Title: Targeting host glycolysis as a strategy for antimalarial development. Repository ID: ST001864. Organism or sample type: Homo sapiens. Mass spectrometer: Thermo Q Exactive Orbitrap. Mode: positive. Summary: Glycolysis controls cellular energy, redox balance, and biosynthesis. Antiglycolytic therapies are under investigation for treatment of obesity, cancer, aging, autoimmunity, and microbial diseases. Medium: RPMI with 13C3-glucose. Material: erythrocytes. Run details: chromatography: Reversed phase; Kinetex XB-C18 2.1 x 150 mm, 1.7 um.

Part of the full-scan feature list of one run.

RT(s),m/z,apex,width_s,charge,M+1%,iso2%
41,122.060,2.5e5,11,-,-,-
41,110.522,2.0e5,7,-,-,-
41,187.961,9.1e4,11,-,-,-
41,136.105,8.1e4,23,-,-,-
41,131.123,6.9e4,11,-,-,-
41,124.087,6.5e4,7,-,-,-
41,181.086,6.2e4,19,-,-,-
42,154.061,7.0e4,15,-,-,-
43,195.138,6.1e4,4,-,-,-
45,149.117,9.8e4,53,-,-,-
45,210.933,7.9e4,6,-,-,-
45,161.012,7.3e4,4,-,-,-
45,279.006,6.7e4,13,-,-,-
45,166.050,7.3e4,16,-,-,-
45,101.108,6.3e4,3,-,-,-
45,180.066,5.9e4,7,-,-,-
46,73.029,6.6e4,16,-,-,-
47,129.979,1.9e5,45,-,-,-
47,126.103,7.9e4,9,-,-,-
47,204.967,6.5e4,5,-,-,-
47,169.159,6.0e4,9,-,-,-
47,173.985,2.1e5,38,-,-,-
47,196.957,1.3e5,41,-,-,-
47,197.001,1.2e5,23,-,-,-
47,235.026,1.1e5,34,-,-,-
47,248.901,9.7e4,22,-,-,-
47,135.970,8.4e4,27,-,-,-
47,164.071,7.1e4,26,-,-,-
47,215.125,7.0e4,16,-,-,-
47,304.892,6.6e4,5,-,-,-
47,171.113,6.1e4,8,-,-,-
48,97.515,2.8e5,45,-,-,-
48,109.023,1.9e5,14,-,-,-
48,111.040,1.2e5,19,-,-,-
48,108.518,1.1e5,50,-,-,-
48,158.003,7.6e4,36,-,-,-
49,287.889,2.7e5,7,-,-,-
49,114.965,2.6e5,44,-,-,-
49,163.965,2.5e5,45,-,-,-
49,142.959,2.5e5,39,-,-,-
49,140.996,2.2e5,39,-,-,-
49,145.955,2.0e5,46,-,-,-
49,276.897,1.7e5,17,-,-,-
49,97.969,1.6e5,31,-,-,-
49,100.933,1.5e5,38,-,-,-
49,129.959,1.2e5,37,-,-,-
49,213.960,1.0e5,35,-,-,-
49,175.909,9.5e4,3,-,-,-
49,142.991,9.3e4,37,-,-,-
49,187.961,9.2e4,5,-,-,-
49,271.916,9.1e4,18,-,-,-
49,147.969,9.0e4,35,-,-,-
49,129.055,8.3e4,41,-,-,-
49,128.971,8.2e4,39,-,-,-
49,239.936,8.2e4,28,-,-,-
49,193.920,7.5e4,13,-,-,-
49,216.936,6.9e4,3,-,-,-
49,98.014,1.3e5,56,-,-,-
49,91.028,1.2e5,46,-,-,-
49,146.980,1.1e5,41,-,-,-
49,264.873,1.1e5,11,-,-,-
49,170.985,9.7e4,32,-,-,-
49,175.108,7.8e4,19,-,-,-
49,136.105,7.2e4,9,-,-,-
49,139.058,6.4e4,5,-,-,-
49,156.066,6.1e4,5,-,-,-
52,145.069,9.8e4,36,-,-,-
52,363.253,7.6e4,12,-,-,-
52,131.123,6.5e4,5,-,-,-
53,79.025,1.8e5,13,-,-,-
53,117.006,1.1e5,21,-,-,-
53,88.005,9.7e4,7,-,-,-
53,116.090,7.0e4,5,-,-,-
54,152.995,1.7e5,27,-,-,-
54,219.973,1.4e5,17,-,-,-
54,131.534,1.3e5,19,-,-,-
54,187.961,1.0e5,8,-,-,-
54,139.018,1.0e5,9,-,-,-
54,158.986,9.6e4,33,-,-,-
54,199.975,8.5e4,21,-,-,-
54,116.962,8.4e4,46,-,-,-
54,245.079,7.1e4,14,-,-,-
54,131.086,6.8e4,7,-,-,-
54,171.113,6.1e4,4,-,-,-
54,169.990,5.8e4,6,-,-,-
54,308.091,5.8e4,6,-,-,-
54,120.045,5.6e4,5,-,-,-
55,78.000,2.0e5,45,-,-,-
55,223.938,7.9e4,8,-,-,-
55,101.108,7.1e4,10,-,-,-
55,172.097,6.1e4,5,-,-,-
55,102.536,9.8e4,9,-,-,-
55,154.061,6.4e4,3,-,-,-
56,128.082,7.1e4,21,-,-,-
57,137.046,2.5e5,31,-,-,-
57,349.054,2.4e5,26,-,-,-
57,195.138,6.9e4,9,-,-,-
58,108.959,2.1e5,33,-,-,-
58,112.967,2.0e5,45,-,-,-
58,176.985,1.5e5,28,-,-,-
58,317.105,1.1e5,35,-,-,-
58,150.014,8.2e4,45,-,-,-
59,140.962,2.5e5,38,-,-,-
59,198.209,2.0e5,6,-,-,-
59,201.123,6.9e4,17,-,-,-
59,74.063,9.9e4,9,-,-,-
61,207.986,2.8e5,5,-,-,-
61,145.010,2.5e5,5,-,-,-
61,184.970,2.0e5,5,-,-,-
61,98.962,1.9e5,46,-,-,-
61,172.181,1.7e5,6,-,-,-
61,181.988,1.5e5,13,-,-,-
61,162.967,1.3e5,41,-,-,-
61,227.944,1.2e5,3,-,-,-
61,203.007,2.8e5,5,-,-,-
61,149.030,2.7e5,4,-,-,-
61,159.014,2.6e5,5,-,-,-
61,114.988,2.1e5,5,-,-,-
61,143.078,2.1e5,3,-,-,-
61,158.012,1.9e5,4,-,-,-
61,250.934,1.8e5,4,-,-,-
61,175.045,1.7e5,3,-,-,-
61,185.984,1.7e5,51,-,-,-
61,155.030,1.5e5,3,-,-,-
61,221.931,1.5e5,4,-,-,-
61,108.558,1.5e5,3,-,-,-
61,134.996,1.4e5,5,-,-,-
61,120.981,1.2e5,10,-,-,-
61,147.050,1.2e5,3,-,-,-
62,161.030,2.8e5,5,-,-,-
62,168.026,2.7e5,5,-,-,-
62,102.116,2.7e5,6,-,-,-
62,172.046,2.6e5,5,-,-,-
62,137.012,2.5e5,5,-,-,-
62,170.030,2.3e5,5,-,-,-
62,101.532,2.3e5,5,-,-,-
62,216.951,2.2e5,5,-,-,-
62,96.535,2.1e5,5,-,-,-
62,103.051,2.1e5,6,-,-,-
62,132.051,2.1e5,4,-,-,-
62,200.041,2.0e5,5,-,-,-
62,293.971,2.0e5,4,-,-,-
62,285.155,1.9e5,4,-,-,-
62,92.542,1.8e5,6,-,-,-
62,263.010,1.7e5,3,-,-,-
62,160.028,1.7e5,3,-,-,-
62,204.051,1.4e5,3,-,-,-
62,195.062,1.4e5,3,-,-,-
62,119.019,1.3e5,4,-,-,-
62,66.020,1.3e5,3,-,-,-
62,65.012,1.2e5,4,-,-,-
62,109.029,9.7e4,3,-,-,-
63,92.026,2.3e5,3,-,-,-
63,115.012,2.2e5,3,-,-,-
63,182.963,2.1e5,4,-,-,-
63,214.005,2.1e5,3,-,-,-
63,171.044,2.1e5,3,-,-,-
63,89.546,2.0e5,5,-,-,-
63,268.948,2.0e5,3,-,-,-
63,138.028,1.9e5,3,-,-,-
63,286.026,1.5e5,3,-,-,-
63,193.082,1.5e5,4,-,-,-
63,257.977,1.4e5,3,-,-,-
63,234.961,1.3e5,3,-,-,-
63,239.967,2.2e5,5,-,-,-
63,309.975,2.1e5,3,-,-,-
63,122.060,2.0e5,3,-,-,-
63,157.170,1.7e5,10,-,-,-
63,288.956,1.7e5,3,-,-,-
65,123.595,2.6e5,7,-,-,-
65,171.099,1.9e5,5,-,-,-
65,284.934,1.5e5,3,-,-,-
65,161.129,1.1e5,5,-,-,-
65,318.937,2.8e5,3,-,-,-
65,350.885,2.4e5,3,-,-,-
65,402.899,2.1e5,3,-,-,-
65,418.873,1.8e5,3,-,-,-
65,486.860,1.8e5,3,-,-,-
65,237.146,1.7e5,7,-,-,-
65,502.835,1.7e5,3,-,-,-
65,336.908,1.3e5,3,-,-,-
65,112.087,1.3e5,7,-,-,-
65,223.054,1.2e5,3,-,-,-
65,178.059,1.0e5,5,-,-,-
65,191.077,1.0e5,3,-,-,-
65,173.078,1.0e5,6,-,-,-
65,188.052,9.5e4,5,-,-,-
66,508.855,2.8e5,3,-,-,-
66,424.893,2.7e5,3,-,-,-
66,245.079,2.3e5,8,-,-,-
66,352.816,2.2e5,5,-,-,-
66,660.803,2.0e5,3,-,-,-
66,374.877,2.0e5,3,-,-,-
66,744.765,1.8e5,3,-,-,-
66,610.788,1.7e5,3,-,-,-
66,576.842,1.4e5,3,-,-,-
66,169.095,1.3e5,4,-,-,-
66,324.862,1.2e5,3,-,-,-
66,678.775,1.2e5,3,-,-,-
67,336.843,2.7e5,4,-,-,-
